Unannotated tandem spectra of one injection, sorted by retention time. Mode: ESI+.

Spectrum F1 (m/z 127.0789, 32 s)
MZ	79.046	79.059	81.075	82.070	84.965	88.027	102.970	109.070	116.008	127.079
Intensity	82	80	343	70	338	129	40	87	47	1000

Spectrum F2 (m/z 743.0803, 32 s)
MZ	122.062	375.755	398.996	408.010	456.222	474.833	476.458	610.340	644.008	645.012
Intensity	214	50	61	53	56	50	53	50	1000	174

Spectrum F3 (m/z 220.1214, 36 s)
MZ	103.075	132.105	157.083	158.064	172.123	173.130	184.097	202.111	216.972	220.120
Intensity	134	181	121	215	124	114	128	221	117	1000

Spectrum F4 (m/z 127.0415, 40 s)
MZ	81.074	84.965	85.034	102.973	109.033	110.016	116.965	127.044
Intensity	91	588	55	127	79	91	100	1000

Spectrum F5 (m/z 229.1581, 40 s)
MZ	130.086	163.950	183.093	186.817	186.961	204.972	204.992	207.132	218.079	229.158
Intensity	94	166	134	104	176	169	127	104	104	1000

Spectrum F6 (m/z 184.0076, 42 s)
MZ	97.973	113.968	126.095	131.982	141.962	143.121	148.047	159.970	174.058	184.008
Intensity	256	310	179	119	301	131	104	482	146	1000

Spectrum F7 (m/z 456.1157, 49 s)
MZ	152.970	170.976	188.986	189.974	270.936	284.913	351.016	366.994	433.099	456.116
Intensity	221	283	421	171	130	196	231	128	1000	150

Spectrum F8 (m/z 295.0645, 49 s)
MZ	135.951	158.940	171.961	189.972	236.025	254.040	272.049	277.059	290.061	295.067
Intensity	119	126	206	87	190	445	1000	184	816	829

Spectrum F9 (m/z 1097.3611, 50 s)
MZ	202.054	203.056	220.064	381.114	382.117	383.110	560.174	561.176	562.169	739.237
Intensity	1000	80	169	949	153	103	775	185	90	226

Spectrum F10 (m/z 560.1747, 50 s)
MZ	83.089	119.978	122.098	140.109	202.053	203.054	204.054	220.063	381.113	382.114
Intensity	56	67	348	42	1000	49	81	309	298	64

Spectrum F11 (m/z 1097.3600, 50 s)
MZ	202.054	203.055	220.064	381.113	382.117	560.174	561.179	562.178	739.238	740.245
Intensity	1000	111	215	785	135	730	146	118	191	69

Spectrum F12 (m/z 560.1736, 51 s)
MZ	83.091	122.098	140.109	152.967	202.054	203.055	220.063	301.160	346.070	381.113
Intensity	75	377	47	38	1000	58	298	50	42	207

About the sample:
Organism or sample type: Homo sapiens
Mass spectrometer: impact
Sample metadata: extract: ethanol-water (9:1); time: day 24; method: C18 reverse phase, ESI positive, Maxis Impact HD; material: feces; clinical group: healthy
Study: Malawi Legume Study
Keywords: Stool, metabolomics
MassIVE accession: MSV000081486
